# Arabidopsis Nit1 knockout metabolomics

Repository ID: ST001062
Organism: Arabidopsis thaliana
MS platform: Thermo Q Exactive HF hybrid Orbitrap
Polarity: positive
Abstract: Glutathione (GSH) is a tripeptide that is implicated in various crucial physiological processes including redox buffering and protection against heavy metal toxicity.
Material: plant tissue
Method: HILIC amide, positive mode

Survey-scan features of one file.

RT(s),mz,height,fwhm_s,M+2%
338,389.1213,6.7e5,3,-
338,373.1475,5.6e5,3,-
338,556.2396,1.4e6,5,5
339,190.0977,1.4e6,4,-
339,379.1425,6.1e5,3,-
340,466.2935,4.2e6,4,4
340,120.1021,2.2e6,3,-
340,268.1040,1.1e6,2,-
340,430.1570,9.3e5,2,-
340,219.1530,5.7e5,3,-
340,517.2037,5.2e5,4,-
341,223.0941,1.2e6,2,-
341,452.1298,8.0e5,2,-
341,511.1583,7.8e5,2,-
341,495.1631,1.1e6,3,-
341,115.0868,8.5e5,3,-
341,479.1895,7.1e5,3,-
342,103.0616,1.5e6,2,-
342,490.2290,8.7e5,3,-
342,388.1613,8.3e5,3,-
343,457.2074,3.2e6,3,5
343,130.0501,3.1e6,21,-
343,120.1021,2.5e6,5,-
343,414.1400,2.4e6,2,-
343,191.1432,1.2e6,3,-
343,208.0640,8.8e5,3,-
343,439.1969,8.5e5,2,-
343,516.1805,7.8e5,3,-
343,237.1125,7.4e5,3,-
343,522.1825,7.1e5,2,-
343,436.2237,6.2e5,2,-
343,241.2038,5.8e5,2,-
343,340.0792,8.1e5,5,-
343,114.0664,6.4e5,3,-
343,374.2178,6.3e5,4,-
344,454.2289,8.6e5,3,-
344,214.1015,6.6e5,8,-
344,77.0390,5.7e5,11,-
344,294.1008,1.0e6,3,-
344,398.2027,6.9e5,3,-
345,616.0863,2.9e6,3,21
345,114.0374,2.6e6,3,-
345,163.0401,2.4e6,3,40
345,422.0613,1.5e6,3,14
345,82.0652,1.5e6,3,-
345,160.0759,9.9e5,5,32
345,87.0264,9.6e5,3,-
345,130.0686,9.5e5,4,-
345,309.0829,8.9e5,3,-
345,504.1572,8.1e5,3,-
345,81.0216,7.6e5,3,-
345,212.0592,7.1e5,3,-
345,85.5241,6.8e5,3,-
345,178.0358,6.4e5,4,-
345,81.0231,5.5e5,3,-
345,456.1143,5.2e5,3,-
346,272.1132,3.7e6,3,-
346,158.0813,3.1e6,9,-
346,113.0711,1.8e6,3,-
346,118.0653,1.9e6,11,-
347,137.0269,3.7e6,8,6
347,129.1023,1.2e6,5,-
347,595.1663,5.9e5,3,-
347,625.1773,5.3e5,2,-
347,366.1763,2.2e6,3,-
347,133.0801,6.6e5,3,-
347,235.1193,6.4e5,3,-
348,158.0272,4.8e6,11,4
348,119.0163,1.1e6,8,-
348,214.0804,7.3e5,38,-
348,214.1019,6.1e5,4,-
348,388.1463,3.2e6,3,9
348,181.0354,1.3e6,3,-
348,85.7702,6.0e5,3,-
349,404.1557,3.8e6,3,3
349,575.5044,3.3e6,2,11
349,850.5451,2.5e6,2,-
349,225.0760,2.0e6,3,-
349,387.1261,1.9e6,3,9
349,631.2771,1.8e6,3,12
349,365.0704,1.7e6,3,9
349,401.1416,1.5e6,4,-
349,119.0527,1.5e6,3,-
349,852.5592,1.3e6,2,16
349,381.0441,1.2e6,3,14
349,833.5183,1.1e6,2,-
349,334.1557,9.0e5,3,-
349,835.5330,6.9e5,3,-
349,276.1348,6.1e5,2,-
349,470.2867,1.2e6,2,-
349,338.1239,1.2e6,3,8
349,403.1178,6.0e5,3,-
349,499.1692,6.0e5,3,-
349,490.2290,5.8e5,3,-
350,152.0742,1.5e6,3,-
350,355.1182,1.2e6,3,-
350,500.1768,1.1e6,3,-
350,226.1077,8.8e5,3,-
350,130.0653,6.7e5,3,-
350,161.0923,2.7e6,3,-
350,538.1316,1.4e6,3,10
350,232.1198,9.9e5,11,-
350,522.1590,8.5e5,3,-
350,144.0657,8.3e5,3,-
351,312.1082,8.1e5,4,-
351,380.0979,6.7e5,3,-
352,146.0636,4.6e6,4,-
352,134.0635,1.2e6,2,-
352,339.0715,7.3e5,3,-
353,102.1279,2.2e6,13,-
353,314.0921,1.1e6,3,-
353,60.0559,6.8e5,9,-
353,172.0970,1.3e6,4,-
353,339.1080,1.1e6,3,-
354,84.0445,1.2e6,23,-
354,92.0370,8.1e5,6,-
354,633.1226,1.0e6,4,-
354,379.0793,8.4e5,4,4
354,310.0781,7.4e5,3,-
355,287.0553,9.0e5,3,-
355,146.9805,7.9e5,38,-
355,66.1280,7.8e5,3,-
355,433.1135,1.9e6,4,-
355,129.1024,8.5e5,7,-
356,552.2083,2.9e6,3,6
356,358.1497,2.1e6,4,-
356,617.1484,1.1e6,4,-
356,573.1379,7.2e5,3,-
356,420.1668,6.5e5,2,-
356,398.1848,2.6e6,3,-
357,719.1229,1.9e6,3,16
357,102.1279,1.9e6,11,-
357,144.9823,1.8e6,40,-
357,91.0543,8.1e5,2,-
357,219.1163,2.0e6,3,-
357,409.0900,2.0e6,2,-
357,385.1247,1.5e6,11,-
357,148.0606,1.2e6,4,-
357,393.1160,8.8e5,2,-
357,354.1763,3.5e6,3,-
357,340.0793,1.9e6,4,-
357,119.0493,1.5e6,3,-
357,175.1442,7.9e5,3,-
358,165.0582,1.2e6,3,-
358,344.1028,1.1e6,3,-
358,130.0652,1.1e6,1,-
358,383.1276,3.1e6,2,-
358,207.0768,2.1e6,3,-
358,207.0746,1.5e6,3,-
358,147.0475,1.2e6,3,-
358,207.0802,7.8e5,4,-
358,350.0870,7.6e5,3,-
359,175.0392,4.9e6,5,-
359,381.1120,2.0e6,3,-
359,118.0652,1.9e6,5,-
359,558.1912,1.0e6,1,-
359,380.1038,8.6e5,3,-
359,396.1375,5.9e5,3,-
359,147.0442,2.8e6,6,-
359,479.0795,2.3e6,2,-
359,500.1555,2.3e6,2,-
359,496.1059,2.3e6,3,-
359,119.0498,1.7e6,2,-
359,366.1011,1.4e6,3,-
359,312.1082,1.4e6,4,-
359,236.1395,1.1e6,3,-
359,448.2024,1.1e6,2,-
359,365.0932,9.2e5,2,-
359,219.0590,7.8e5,3,-
359,99.7785,7.1e5,3,-
359,132.0809,6.2e5,3,-
360,131.0686,3.6e6,1,-
360,91.0544,1.4e6,5,-
360,377.1460,3.6e6,3,-
360,299.0699,2.3e6,3,-
360,528.1804,9.0e5,3,-
360,366.1276,7.1e5,2,-
360,176.0426,5.8e5,5,-
360,449.0688,3.9e6,2,-
360,351.1015,3.0e6,3,-
360,418.1919,2.7e6,2,-
360,189.0483,2.4e6,3,-
360,90.0915,2.2e6,2,-
360,350.0940,1.7e6,3,-
360,174.0374,1.4e6,2,-
360,92.2759,1.1e6,3,-
360,162.0374,1.1e6,2,-
360,190.0561,1.0e6,2,-
360,117.0574,1.0e6,3,-
360,321.1447,9.7e5,5,-
360,173.0296,8.4e5,2,-
360,336.0906,8.0e5,3,-
360,336.1168,7.3e5,2,-
360,149.0295,6.9e5,3,-
360,92.2778,6.4e5,2,-
360,156.0683,6.4e5,2,-
360,335.0829,6.2e5,3,-
360,571.3591,5.4e5,3,-
361,483.1219,3.5e6,3,4
361,498.1700,2.2e6,3,-
361,485.1658,2.0e6,5,-
361,118.0652,1.9e6,6,-
361,388.1812,9.8e5,2,-
361,304.0426,8.6e5,3,-
361,480.1590,7.1e5,2,-
362,88.0758,3.3e6,5,-
362,310.0781,1.2e6,3,-
362,148.0250,8.2e5,3,-
363,139.0838,7.7e5,4,-
363,77.0390,5.9e5,11,-
363,141.0869,1.9e6,3,-
363,442.2553,1.4e6,3,-
363,353.1170,1.2e6,5,-
363,207.0771,7.2e5,3,-
364,279.1343,4.0e6,5,-
364,471.2707,3.9e6,3,-
364,130.0500,3.6e6,44,-
364,502.1925,2.2e6,3,-
364,407.0680,1.7e6,4,-
364,118.0864,1.3e6,4,-
364,367.1691,9.5e5,3,-
364,391.0939,8.6e5,5,-
364,206.1213,6.0e5,2,-
364,340.1607,9.8e5,3,-
364,214.1021,6.3e5,3,-
364,213.1348,7.9e5,3,-
365,703.1491,4.0e6,5,8
365,523.1220,3.0e6,3,-
365,507.1479,2.9e6,3,-
365,148.0606,1.7e6,6,-
365,325.1035,7.4e5,3,-
365,400.1472,6.6e5,3,-
365,719.1230,2.4e6,5,15
365,160.1334,1.1e6,3,-
365,595.1665,6.8e5,6,-
365,238.1079,6.6e5,4,-
366,516.1806,3.3e6,2,-
366,158.0814,1.9e6,3,-
366,355.0795,1.5e6,2,-
366,364.0725,1.4e6,5,-
366,339.1056,1.1e6,2,-
366,334.1501,9.8e5,3,-
366,385.1247,9.7e5,5,-
366,147.0765,8.0e5,7,-
366,60.0559,7.6e5,5,-
366,378.1301,6.5e5,3,-
366,88.0758,4.3e6,4,-
367,60.0559,2.5e6,3,-
367,170.0927,2.1e6,3,4
367,356.1345,1.5e6,3,-
367,262.1191,5.5e5,3,-
367,277.1187,5.6e5,2,-
368,487.1929,6.7e5,2,-
368,400.1355,1.8e6,4,-
368,118.0864,1.7e6,5,-
368,118.0976,1.1e6,3,-
368,306.1452,7.6e5,2,-
368,445.1791,7.6e5,2,-
369,76.0758,2.1e6,1,-
369,61.0529,1.0e6,3,-
370,388.1210,2.0e6,3,8
370,102.1279,1.8e6,6,-
370,77.0791,1.6e6,3,-
370,561.2197,8.9e5,3,-
370,328.1368,6.3e5,2,-
370,502.1714,5.4e5,5,-
371,540.1273,9.2e5,3,9
371,137.0460,7.0e5,3,-
371,329.0726,9.4e5,3,-
371,214.1019,5.8e5,14,-
371,367.0285,5.3e5,3,-
372,118.0653,1.9e6,6,-
372,136.0759,6.9e5,2,-
372,355.0962,1.1e6,3,-
372,372.1294,2.1e6,4,-
372,339.1067,1.0e6,2,-
372,865.2174,7.5e5,2,-
372,355.0795,7.0e5,2,-
372,409.0208,5.8e5,3,-
373,245.1322,7.2e5,4,-
373,395.0745,4.0e6,3,6
373,374.1451,3.7e6,3,3
373,388.1607,2.2e6,3,-
373,379.1003,9.9e5,3,-
373,495.1845,7.2e5,2,-
373,511.1582,6.6e5,2,-
373,219.1705,5.7e5,5,-
374,118.0864,2.0e6,7,-
374,188.1283,8.7e5,16,-
374,265.1775,7.1e5,22,-
374,645.2889,6.0e5,3,-
374,270.1551,3.9e6,3,-
374,418.2289,3.0e6,2,-
374,255.1125,1.2e6,3,-
374,227.1062,1.1e6,3,-
374,254.1173,8.4e5,3,-
374,405.1527,7.7e5,3,-
374,378.0591,7.6e5,2,-
374,432.2444,5.4e5,2,-
375,234.0200,5.0e6,2,8
375,196.0641,4.9e6,3,4
375,146.0636,4.6e6,6,-
375,240.1015,2.5e6,2,-
375,84.0445,1.0e6,6,-
375,218.0461,8.9e5,2,-
375,352.1607,7.2e5,4,-
375,373.0900,5.9e5,4,-
375,277.0688,3.5e6,3,6
375,261.0948,3.4e6,3,-
375,256.1394,2.9e6,3,-
375,239.1128,1.6e6,3,-
375,284.1707,1.0e6,3,-
376,88.0758,4.2e6,11,-
376,306.1452,7.7e5,2,-
377,146.0636,4.3e6,3,-
377,554.1876,7.9e5,3,-
377,179.0705,7.2e5,3,-
377,118.0864,2.1e6,5,-
377,559.1430,1.5e6,2,8
377,575.1169,1.5e6,3,11
377,310.1653,1.4e6,2,-
377,405.1163,1.2e6,2,-
377,339.0715,8.8e5,2,-
377,487.1242,8.2e5,3,-
377,92.0370,6.3e5,2,-
377,543.3284,6.1e5,2,-
378,511.1584,5.9e5,3,-
378,118.0653,1.9e6,8,-
378,428.1777,1.0e6,2,-
378,473.2022,7.0e5,3,-
378,266.1247,5.8e5,2,-
380,150.0551,4.6e6,3,-
380,118.0864,2.4e6,4,-
380,326.1272,2.1e6,5,5
380,102.1279,1.5e6,19,-
380,371.1850,1.5e6,3,-
380,348.1093,1.1e6,3,-
380,364.0832,1.1e6,5,-
380,357.1693,9.9e5,3,-
380,164.0741,6.5e5,5,-
380,370.1646,5.9e5,5,-
380,351.0878,1.1e6,3,-
380,292.1295,9.9e5,3,-
380,335.1138,8.0e5,3,-
380,358.1895,7.8e5,3,-
380,538.1326,6.3e5,3,-
380,276.1346,5.8e5,2,-
380,151.0789,2.2e6,3,5
380,313.1319,1.6e6,3,-
380,517.2035,8.4e5,3,-
380,192.1054,5.5e5,2,-
381,146.1653,3.4e6,3,-
381,492.1481,2.8e6,3,5
381,249.1270,2.8e6,2,4
381,74.0965,1.3e6,16,-
381,308.1132,1.0e6,2,-
381,515.2242,7.0e5,2,-
381,205.1008,2.0e6,2,-
381,152.0568,7.8e5,2,-
381,231.1340,7.5e5,3,-
381,92.0370,7.1e5,3,-
382,495.1840,6.0e5,3,-
382,210.1129,5.8e5,2,-
382,511.1582,8.3e5,3,-
382,207.1383,6.4e5,3,-
382,473.2021,6.0e5,2,-
382,349.0898,5.3e5,3,-
383,379.1579,4.4e6,3,2
383,402.2338,3.6e6,3,3
383,395.1318,3.0e6,3,6
383,195.1229,1.6e6,3,-
384,116.0708,6.7e5,32,-
384,310.1652,4.3e6,2,-
384,619.2768,2.4e6,4,9
384,150.1126,1.9e6,3,-
384,378.2061,1.5e6,2,-
384,362.0851,6.5e5,3,-
384,657.2327,6.3e5,4,-
385,118.0864,2.7e6,3,-
385,373.0899,1.6e6,3,6
385,357.1160,7.0e5,3,-
385,352.1606,2.1e6,3,-
385,380.1916,6.7e5,3,-
386,214.1014,6.6e5,15,-
386,118.0652,1.8e6,3,-
386,398.2028,6.9e5,2,-
387,502.1713,8.4e5,3,-
387,361.0899,3.4e6,2,6
387,353.1348,2.6e6,3,-
387,345.1160,2.2e6,2,-
387,368.1919,1.3e6,3,-
387,391.0906,6.7e5,3,-
387,591.1482,5.6e5,2,-
388,358.1501,2.4e6,4,1
388,379.0794,1.7e6,3,6
388,84.0445,1.0e6,8,-
388,363.1055,7.8e5,4,-
388,333.1561,3.3e6,3,-
388,231.1705,1.6e6,3,-
388,443.1599,1.2e6,2,-
